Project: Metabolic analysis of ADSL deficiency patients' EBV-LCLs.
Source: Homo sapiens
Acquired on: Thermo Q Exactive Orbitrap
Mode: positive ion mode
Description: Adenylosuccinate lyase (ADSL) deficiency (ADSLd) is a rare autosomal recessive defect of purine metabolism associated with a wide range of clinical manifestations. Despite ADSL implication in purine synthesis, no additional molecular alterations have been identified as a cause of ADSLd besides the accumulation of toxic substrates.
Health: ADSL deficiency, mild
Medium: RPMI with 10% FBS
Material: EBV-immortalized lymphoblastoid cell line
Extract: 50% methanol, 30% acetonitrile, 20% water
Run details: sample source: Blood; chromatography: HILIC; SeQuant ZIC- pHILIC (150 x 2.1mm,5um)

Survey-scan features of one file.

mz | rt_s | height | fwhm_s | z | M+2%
116.058 | 398 | 3.7e6 | 9 | - | -
116.085 | 398 | 2.4e6 | 9 | - | -
116.077 | 398 | 2.3e6 | 18 | - | -
88.076 | 398 | 1.5e6 | 29 | - | -
81.045 | 398 | 1.1e6 | 23 | - | -
327.158 | 400 | 7.1e6 | 18 | 1 | 4
124.087 | 402 | 9.3e6 | 11 | - | -
117.074 | 405 | 1.8e7 | 5 | - | -
90.091 | 405 | 1.0e6 | 15 | - | -
713.066 | 407 | 2.9e6 | 16 | 1 | 81
717.060 | 407 | 1.3e6 | 18 | 1 | 48
711.069 | 408 | 2.4e6 | 16 | - | -
709.072 | 408 | 1.4e6 | 16 | 1 | -
171.113 | 412 | 7.8e6 | 10 | - | -
88.076 | 412 | 1.2e6 | 15 | - | -
166.097 | 413 | 6.4e6 | 11 | - | -
214.091 | 413 | 2.0e6 | 36 | - | -
162.112 | 413 | 2.0e6 | 6 | - | -
83.060 | 418 | 5.8e6 | 9 | - | -
166.097 | 421 | 6.3e6 | 21 | - | -
239.139 | 421 | 3.5e6 | 52 | - | -
170.092 | 421 | 2.4e6 | 55 | - | -
88.076 | 421 | 1.1e6 | 5 | - | -
101.071 | 422 | 1.1e7 | 11 | - | -
124.087 | 422 | 1.0e7 | 74 | - | -
125.071 | 422 | 3.0e6 | 31 | - | -
158.092 | 422 | 2.4e6 | 18 | 1 | -
114.091 | 422 | 1.1e6 | 80 | - | -
83.060 | 423 | 7.2e6 | 14 | 1 | -
143.082 | 431 | 1.5e7 | 18 | 1 | -
171.113 | 431 | 1.1e7 | 20 | - | -
141.113 | 431 | 1.0e6 | 19 | - | -
162.112 | 434 | 6.4e7 | 8 | 1 | -
171.113 | 437 | 9.7e6 | 6 | - | -
104.071 | 437 | 7.6e6 | 24 | - | -
125.071 | 437 | 3.0e6 | 8 | - | -
136.076 | 437 | 1.6e6 | 15 | - | -
182.081 | 439 | 6.8e6 | 20 | 1 | -
83.060 | 439 | 6.5e6 | 8 | - | -
122.081 | 441 | 3.9e7 | 23 | 1 | -
333.169 | 441 | 1.2e6 | 26 | - | -
123.084 | 442 | 1.8e6 | 23 | - | -
83.060 | 445 | 6.8e6 | 6 | - | -
116.071 | 445 | 4.4e6 | 6 | - | -
162.112 | 446 | 2.2e8 | 13 | - | -
143.082 | 450 | 6.2e6 | 6 | - | -
162.107 | 450 | 2.4e6 | 23 | - | -
163.110 | 450 | 1.1e6 | 24 | - | -
83.060 | 451 | 7.0e6 | 30 | - | -
116.071 | 451 | 4.4e6 | 34 | - | -
163.116 | 452 | 2.2e7 | 26 | 1 | 1
162.105 | 452 | 2.2e6 | 21 | - | -
164.116 | 452 | 1.5e6 | 26 | 1 | -
88.076 | 452 | 1.3e6 | 49 | - | -
162.119 | 454 | 2.1e6 | 24 | - | -
162.092 | 457 | 1.0e6 | 13 | - | -
162.118 | 459 | 1.3e6 | 29 | - | -
143.082 | 461 | 4.7e6 | 9 | - | -
144.102 | 461 | 1.9e6 | 8 | - | -
101.071 | 462 | 1.2e7 | 50 | - | -
171.113 | 466 | 9.6e6 | 11 | - | -
160.133 | 466 | 4.9e6 | 25 | - | -
146.118 | 473 | 4.7e7 | 24 | 1 | -
147.121 | 473 | 3.7e6 | 24 | 1 | -
125.071 | 473 | 3.2e6 | 112 | - | -
144.102 | 474 | 5.2e6 | 23 | 1 | 6
143.082 | 474 | 5.0e6 | 53 | - | -
114.091 | 474 | 1.1e6 | 10 | - | -
83.060 | 481 | 6.3e6 | 11 | - | -
166.053 | 481 | 4.3e6 | 20 | 1 | 5
124.087 | 486 | 9.9e6 | 191 | - | -
146.980 | 486 | 2.8e6 | 62 | - | -
141.113 | 486 | 1.1e6 | 29 | - | -
104.071 | 488 | 8.6e6 | 61 | - | -
166.097 | 491 | 5.3e6 | 11 | - | -
171.113 | 496 | 1.1e7 | 28 | - | -
165.113 | 496 | 3.5e6 | 28 | - | -
175.108 | 499 | 1.8e6 | 19 | 1 | -
141.113 | 499 | 1.1e6 | 9 | - | -
101.071 | 503 | 1.1e7 | 8 | - | -
146.980 | 504 | 2.7e6 | 35 | - | -
128.954 | 504 | 1.9e6 | 110 | - | -
88.076 | 504 | 1.1e6 | 16 | - | -
171.113 | 514 | 1.3e7 | 16 | - | -
114.091 | 514 | 1.1e6 | 27 | - | -
166.098 | 515 | 5.3e6 | 33 | - | -
141.113 | 524 | 1.2e6 | 137 | - | -
104.071 | 526 | 9.2e6 | 32 | - | -
83.060 | 526 | 6.6e6 | 72 | - | -
143.082 | 526 | 4.9e6 | 29 | - | -
165.114 | 526 | 3.5e6 | 74 | - | -
146.980 | 526 | 3.3e6 | 21 | 1 | -
88.076 | 526 | 1.2e6 | 27 | - | -
104.071 | 540 | 8.6e6 | 6 | - | -
88.076 | 542 | 1.4e6 | 9 | - | -
102.055 | 545 | 2.2e6 | 15 | 1 | -
171.113 | 546 | 1.5e7 | 34 | 1 | 1
120.066 | 546 | 1.2e7 | 16 | 1 | -
166.098 | 546 | 4.8e6 | 19 | - | -
149.128 | 546 | 3.6e6 | 14 | 1 | -
190.107 | 546 | 3.4e6 | 126 | - | -
88.076 | 547 | 1.7e6 | 11 | 1 | -
167.049 | 548 | 3.6e6 | 6 | - | -
114.091 | 551 | 1.1e6 | 148 | - | -
104.071 | 552 | 1.1e7 | 20 | - | -
148.004 | 553 | 2.5e6 | 19 | - | -
147.076 | 553 | 1.6e6 | 12 | 1 | -
143.049 | 553 | 1.2e6 | 15 | - | -
126.022 | 555 | 5.3e7 | 14 | 1 | 5
251.037 | 555 | 2.7e6 | 12 | 1 | 10
174.087 | 555 | 1.2e6 | 23 | 1 | -
167.049 | 556 | 5.5e6 | 10 | 1 | 5
88.076 | 557 | 1.3e6 | 15 | - | -
122.081 | 561 | 1.0e6 | 22 | - | -
132.077 | 562 | 2.8e6 | 4 | - | -
169.986 | 565 | 1.1e6 | 31 | - | -
86.060 | 566 | 1.8e6 | 11 | - | -
343.153 | 567 | 1.8e6 | 15 | 1 | 5
132.066 | 570 | 1.4e8 | 10 | 1 | 1
234.077 | 571 | 1.1e7 | 49 | - | -
125.071 | 571 | 2.2e6 | 59 | - | -
86.060 | 571 | 2.1e6 | 9 | 1 | -
445.165 | 571 | 1.5e6 | 16 | 1 | 11
114.055 | 571 | 1.4e6 | 15 | 1 | -
250.051 | 571 | 1.3e6 | 19 | 1 | 13
166.097 | 572 | 3.9e6 | 7 | - | -
106.086 | 572 | 1.7e6 | 17 | - | -
116.071 | 572 | 1.6e6 | 26 | - | -
132.076 | 575 | 5.5e8 | 6 | - | -
247.140 | 575 | 1.5e6 | 12 | 1 | -
88.076 | 576 | 1.1e6 | 21 | - | -
343.164 | 577 | 2.0e6 | 18 | 1 | -
90.055 | 578 | 1.0e7 | 11 | 1 | -
132.118 | 578 | 2.3e6 | 7 | - | -
118.086 | 580 | 1.4e7 | 166 | - | -
133.074 | 580 | 1.1e7 | 14 | 1 | -
166.098 | 580 | 4.6e6 | 54 | - | -
154.059 | 580 | 2.5e6 | 15 | - | -
132.077 | 581 | 1.1e9 | 7 | 1 | -
133.080 | 581 | 4.7e7 | 15 | 1 | -
114.066 | 581 | 2.4e6 | 18 | - | -
263.146 | 581 | 2.4e6 | 10 | - | -
132.062 | 585 | 4.1e6 | 9 | - | -
132.084 | 585 | 2.6e6 | 8 | - | -
129.066 | 585 | 2.1e6 | 6 | - | -
259.113 | 585 | 1.6e6 | 14 | 1 | -
132.087 | 585 | 1.2e6 | 6 | - | -
132.093 | 586 | 3.5e6 | 15 | - | -
128.954 | 586 | 1.3e6 | 39 | - | -
132.083 | 587 | 5.4e6 | 14 | - | -
258.110 | 588 | 1.6e7 | 15 | - | -
132.068 | 588 | 2.1e6 | 9 | - | -
132.036 | 588 | 1.3e6 | 14 | - | -
574.094 | 590 | 2.4e6 | 13 | 1 | -
280.092 | 590 | 2.2e6 | 11 | 1 | -
156.077 | 592 | 2.0e7 | 18 | 1 | -
129.066 | 592 | 6.3e6 | 10 | 1 | -
165.113 | 592 | 2.9e6 | 234 | - | -
110.071 | 592 | 2.3e6 | 20 | 1 | -
110.027 | 595 | 4.3e6 | 13 | 1 | 5
171.113 | 597 | 1.3e7 | 28 | - | -
148.097 | 597 | 1.9e6 | 169 | - | -
88.076 | 599 | 1.1e6 | 6 | - | -
147.076 | 604 | 1.2e8 | 5 | - | -
146.092 | 604 | 2.2e6 | 5 | - | -
139.018 | 604 | 1.2e6 | 32 | - | -
445.165 | 605 | 2.1e6 | 13 | 1 | 8
170.058 | 606 | 7.4e6 | 18 | - | -
402.128 | 606 | 1.3e6 | 23 | 1 | -
133.061 | 606 | 1.1e6 | 5 | - | -
191.040 | 609 | 2.5e6 | 21 | 1 | -
130.036 | 610 | 1.4e6 | 6 | - | -
88.076 | 610 | 1.2e6 | 18 | - | -
147.027 | 610 | 1.2e6 | 15 | - | -
147.094 | 611 | 2.2e6 | 9 | - | -
147.125 | 611 | 1.4e6 | 7 | - | -
130.065 | 611 | 1.4e6 | 10 | - | -
147.066 | 611 | 1.3e6 | 14 | - | -
185.032 | 611 | 1.3e6 | 18 | - | -
102.055 | 612 | 1.7e6 | 15 | - | -
147.076 | 614 | 6.0e8 | 11 | 1 | 1
130.050 | 614 | 3.6e8 | 15 | 1 | 1
169.058 | 614 | 3.2e7 | 15 | 1 | -
171.076 | 614 | 3.2e7 | 15 | 1 | -
131.053 | 614 | 1.9e7 | 15 | 1 | -
101.071 | 614 | 1.7e7 | 30 | - | -
146.093 | 614 | 1.6e7 | 13 | 1 | -
84.044 | 614 | 1.2e7 | 14 | - | -
358.164 | 614 | 5.7e6 | 14 | 1 | 4
148.073 | 614 | 4.6e6 | 14 | - | -
337.109 | 614 | 1.3e6 | 15 | - | -
133.061 | 616 | 1.7e7 | 8 | 1 | 1
83.060 | 616 | 7.0e6 | 5 | - | -
147.081 | 616 | 2.5e6 | 18 | - | -
147.084 | 616 | 2.0e6 | 16 | - | -
147.126 | 616 | 1.3e6 | 11 | - | -
235.080 | 616 | 1.1e6 | 45 | - | -
147.072 | 617 | 3.5e6 | 5 | - | -
151.048 | 617 | 2.3e6 | 15 | - | -
315.127 | 617 | 1.9e6 | 15 | 1 | -
152.032 | 617 | 1.5e6 | 15 | - | -
133.061 | 619 | 2.0e7 | 11 | 1 | 1
130.056 | 619 | 1.7e6 | 13 | - | -
155.043 | 619 | 1.4e6 | 10 | - | -
86.060 | 621 | 2.3e6 | 6 | - | -
177.025 | 621 | 1.2e6 | 11 | - | -
83.060 | 622 | 6.1e6 | 16 | - | -
148.080 | 624 | 5.1e6 | 6 | - | -
90.055 | 625 | 6.9e6 | 6 | - | -
171.113 | 628 | 1.1e7 | 33 | - | -
87.044 | 628 | 5.5e6 | 11 | 1 | -
86.060 | 628 | 5.0e6 | 13 | 1 | -
105.074 | 628 | 2.3e6 | 9 | 1 | -
139.018 | 628 | 1.2e6 | 25 | - | -
128.071 | 628 | 1.0e6 | 14 | 1 | -
104.071 | 630 | 4.5e7 | 11 | 1 | -
105.074 | 633 | 2.1e6 | 13 | - | -
348.070 | 634 | 1.6e7 | 11 | 1 | 2
144.982 | 635 | 8.7e6 | 203 | 1 | 43
559.158 | 635 | 2.3e6 | 10 | 1 | 7
315.158 | 635 | 2.1e6 | 20 | 1 | 6
118.086 | 636 | 1.4e7 | 48 | 1 | -
76.039 | 636 | 1.5e6 | 6 | - | -
100.076 | 636 | 1.0e6 | 14 | - | -
136.062 | 638 | 5.2e6 | 8 | 1 | -
83.060 | 638 | 4.8e6 | 14 | - | -
101.060 | 638 | 1.3e6 | 9 | - | -
308.091 | 639 | 1.1e8 | 13 | 1 | 4
118.061 | 639 | 5.5e6 | 5 | - | -
519.179 | 639 | 2.4e6 | 11 | 1 | 8
106.050 | 639 | 2.2e6 | 10 | - | -
330.073 | 640 | 1.0e7 | 14 | 1 | 5
179.048 | 640 | 1.6e6 | 13 | - | -
101.071 | 641 | 5.8e6 | 11 | - | -
148.060 | 644 | 3.8e8 | 11 | 1 | 1
102.055 | 644 | 1.3e7 | 11 | 1 | -
84.044 | 644 | 7.6e6 | 9 | 1 | -
131.053 | 644 | 4.2e6 | 9 | 1 | -
149.058 | 644 | 1.6e6 | 13 | - | -
130.050 | 645 | 8.0e7 | 13 | 1 | 1
171.076 | 645 | 8.7e6 | 14 | 1 | -
664.116 | 645 | 7.1e6 | 13 | 1 | 8
332.562 | 646 | 3.2e6 | 13 | 2 | -
359.148 | 646 | 1.7e6 | 14 | 1 | -
212.095 | 648 | 1.0e8 | 64 | 1 | 4
118.061 | 648 | 1.7e7 | 11 | 1 | -
194.085 | 648 | 5.9e6 | 79 | 1 | -
123.055 | 648 | 3.3e6 | 20 | - | -
192.024 | 648 | 1.7e6 | 13 | - | -
329.149 | 648 | 1.0e6 | 13 | - | -
473.119 | 649 | 1.0e6 | 9 | 1 | -
149.064 | 651 | 5.8e6 | 5 | - | -
361.183 | 651 | 1.7e6 | 10 | 1 | -
166.097 | 653 | 3.0e6 | 25 | - | -
88.076 | 653 | 1.1e6 | 25 | - | -
234.077 | 654 | 1.6e7 | 15 | - | -
189.123 | 654 | 3.2e6 | 125 | - | -
250.051 | 654 | 2.4e6 | 18 | 1 | -
171.113 | 655 | 1.1e7 | 11 | - | -
143.082 | 655 | 2.9e6 | 38 | - | -
148.097 | 655 | 1.7e6 | 29 | - | -
445.165 | 656 | 1.2e6 | 13 | 1 | 9
83.060 | 659 | 5.3e6 | 13 | - | -
178.009 | 661 | 1.3e6 | 9 | - | -
134.045 | 663 | 1.5e7 | 10 | 1 | -
176.103 | 663 | 2.0e6 | 9 | - | -
125.000 | 663 | 1.6e6 | 4 | - | -
88.076 | 664 | 1.2e6 | 21 | - | -
395.161 | 665 | 6.4e6 | 16 | 1 | 5
427.106 | 665 | 3.0e6 | 12 | - | -
339.108 | 665 | 2.1e6 | 12 | - | -
184.003 | 665 | 1.7e6 | 14 | - | -
245.113 | 666 | 1.1e6 | 14 | - | -
184.073 | 668 | 1.2e9 | 16 | 1 | 1
367.139 | 668 | 3.7e7 | 10 | 1 | 3
83.060 | 668 | 7.0e6 | 24 | - | -
262.050 | 669 | 3.1e7 | 17 | 1 | 3
206.055 | 669 | 2.1e7 | 20 | 1 | -
156.042 | 669 | 4.0e6 | 15 | - | -
578.227 | 669 | 2.9e6 | 11 | 1 | -
125.000 | 669 | 2.6e6 | 14 | - | -
550.206 | 669 | 1.9e6 | 7 | 1 | -
98.984 | 669 | 1.4e6 | 10 | - | -
184.070 | 670 | 1.8e7 | 15 | 1 | -
284.032 | 670 | 1.3e6 | 19 | - | -
389.121 | 671 | 5.4e6 | 11 | 1 | -
184.100 | 671 | 4.3e6 | 12 | 1 | -
139.018 | 671 | 1.6e6 | 30 | - | -
184.047 | 673 | 3.6e6 | 11 | - | -
600.209 | 673 | 1.2e6 | 7 | - | -
628.230 | 674 | 1.1e6 | 10 | 1 | -
417.143 | 675 | 5.5e6 | 10 | 1 | 4
384.115 | 675 | 1.0e6 | 10 | - | -
118.086 | 676 | 1.0e7 | 418 | - | -
445.165 | 679 | 3.3e6 | 13 | 1 | 10
250.051 | 680 | 2.5e6 | 37 | - | -
321.140 | 680 | 1.0e6 | 10 | 1 | -
171.113 | 686 | 8.4e6 | 24 | - | -
83.060 | 688 | 3.9e6 | 4 | - | -
123.055 | 693 | 1.1e6 | 52 | - | -
234.077 | 697 | 2.3e7 | 42 | 1 | 4
104.071 | 697 | 7.8e6 | 49 | - | -
166.097 | 697 | 2.8e6 | 27 | - | -
146.980 | 697 | 2.6e6 | 15 | - | -
83.060 | 698 | 4.6e6 | 184 | 1 | -
216.066 | 698 | 1.2e6 | 43 | 1 | 7
399.144 | 703 | 4.5e6 | 14 | 1 | 3
74.096 | 703 | 3.7e6 | 16 | 1 | -
608.089 | 703 | 3.7e6 | 10 | 1 | 5
204.087 | 703 | 1.9e6 | 10 | 1 | -
625.115 | 703 | 1.4e6 | 10 | 1 | 5
212.043 | 704 | 1.5e6 | 9 | - | -
146.980 | 712 | 2.7e6 | 10 | 1 | -
171.113 | 713 | 8.2e6 | 10 | - | -
144.982 | 713 | 6.3e6 | 46 | - | -
124.087 | 713 | 5.5e6 | 262 | - | -
166.097 | 713 | 2.8e6 | 15 | - | -
128.954 | 713 | 1.9e6 | 39 | - | -
142.026 | 716 | 2.0e6 | 5 | - | -
171.113 | 722 | 8.0e6 | 13 | - | -
147.076 | 722 | 1.9e6 | 11 | 1 | -
144.982 | 725 | 6.9e6 | 10 | - | -
146.980 | 725 | 3.0e6 | 22 | - | -
428.037 | 727 | 8.4e6 | 15 | 1 | 3
104.107 | 731 | 3.9e6 | 5 | - | -
136.062 | 732 | 3.2e6 | 19 | 1 | -
166.097 | 732 | 2.4e6 | 8 | - | -
171.113 | 742 | 6.2e6 | 8 | - | -
146.980 | 742 | 2.5e6 | 18 | - | -
144.982 | 744 | 6.1e6 | 61 | - | -
166.097 | 744 | 2.6e6 | 13 | - | -
104.103 | 744 | 1.0e6 | 9 | - | -
104.107 | 747 | 1.5e8 | 14 | 1 | -
131.118 | 747 | 8.9e6 | 15 | 1 | -
105.110 | 747 | 8.3e6 | 15 | 1 | -
171.113 | 750 | 6.3e6 | 5 | - | -
114.091 | 750 | 2.7e6 | 21 | - | -
104.103 | 750 | 1.0e6 | 15 | - | -
584.088 | 751 | 1.7e6 | 10 | 1 | 5
166.097 | 752 | 2.4e6 | 49 | - | -
146.980 | 757 | 2.7e6 | 28 | - | -
171.113 | 765 | 6.6e6 | 8 | - | -
375.114 | 767 | 5.4e6 | 10 | 1 | 3
242.642 | 769 | 2.5e6 | 13 | 2 | -
265.112 | 770 | 1.6e6 | 21 | 1 | 4
709.791 | 786 | 3.4e6 | 32 | 1 | -
171.113 | 788 | 7.5e6 | 60 | - | -
621.569 | 788 | 1.3e6 | 38 | - | -
508.003 | 789 | 2.8e6 | 25 | 1 | 4
709.648 | 789 | 1.6e6 | 28 | 1 | -
621.193 | 789 | 1.3e6 | 32 | 2 | -
709.934 | 790 | 4.9e6 | 30 | - | -
710.077 | 790 | 4.5e6 | 34 | - | -
710.220 | 790 | 3.1e6 | 37 | - | -
710.364 | 790 | 2.3e6 | 32 | - | -
621.318 | 790 | 1.8e6 | 30 | - | -
621.444 | 790 | 1.8e6 | 37 | - | -
827.754 | 790 | 1.1e6 | 19 | 3 | -
827.922 | 791 | 1.5e6 | 41 | 3 | -
710.507 | 791 | 1.3e6 | 37 | - | -
136.062 | 793 | 5.1e6 | 9 | 1 | -
146.980 | 804 | 2.0e6 | 13 | - | -
144.982 | 817 | 5.7e6 | 55 | - | -
203.150 | 817 | 4.0e6 | 14 | 1 | -
146.980 | 817 | 2.5e6 | 6 | - | -
166.097 | 817 | 2.0e6 | 39 | - | -
146.980 | 822 | 2.3e6 | 25 | - | -
160.076 | 830 | 1.9e6 | 29 | 1 | -
171.113 | 837 | 6.5e6 | 5 | - | -
234.077 | 837 | 4.7e6 | 160 | - | -
369.249 | 845 | 1.1e6 | 15 | 1 | -
171.113 | 847 | 6.2e6 | 13 | - | -
189.160 | 847 | 2.2e6 | 12 | 1 | -
166.098 | 859 | 1.9e6 | 115 | - | -
146.980 | 868 | 2.4e6 | 55 | - | -
133.097 | 868 | 1.7e6 | 14 | 1 | -
116.071 | 868 | 1.4e6 | 18 | 1 | -
171.113 | 872 | 6.9e6 | 9 | - | -
144.982 | 874 | 5.1e6 | 85 | - | -
161.128 | 877 | 4.2e6 | 14 | 1 | -
171.113 | 886 | 6.4e6 | 65 | - | -
246.181 | 900 | 1.9e6 | 13 | 1 | -
157.170 | 901 | 1.2e6 | 231 | - | -
147.113 | 923 | 1.4e6 | 13 | 1 | -
144.982 | 940 | 5.0e6 | 15 | - | -
175.119 | 942 | 5.7e7 | 6 | - | -
175.119 | 947 | 8.0e7 | 5 | 1 | -
171.113 | 947 | 5.9e6 | 5 | - | -
176.116 | 947 | 1.2e6 | 15 | - | -
386.207 | 950 | 1.4e6 | 14 | 1 | -
171.113 | 954 | 5.8e6 | 18 | - | -
166.098 | 955 | 1.5e6 | 133 | - | -
144.982 | 978 | 5.2e6 | 39 | - | -
114.091 | 978 | 1.2e6 | 128 | - | -
171.113 | 997 | 6.5e6 | 32 | - | -
144.982 | 997 | 5.5e6 | 98 | - | -
146.980 | 997 | 2.4e6 | 103 | - | -
171.113 | 1002 | 5.7e6 | 14 | - | -
171.113 | 1016 | 5.2e6 | 5 | - | -
146.980 | 1023 | 2.0e6 | 10 | - | -
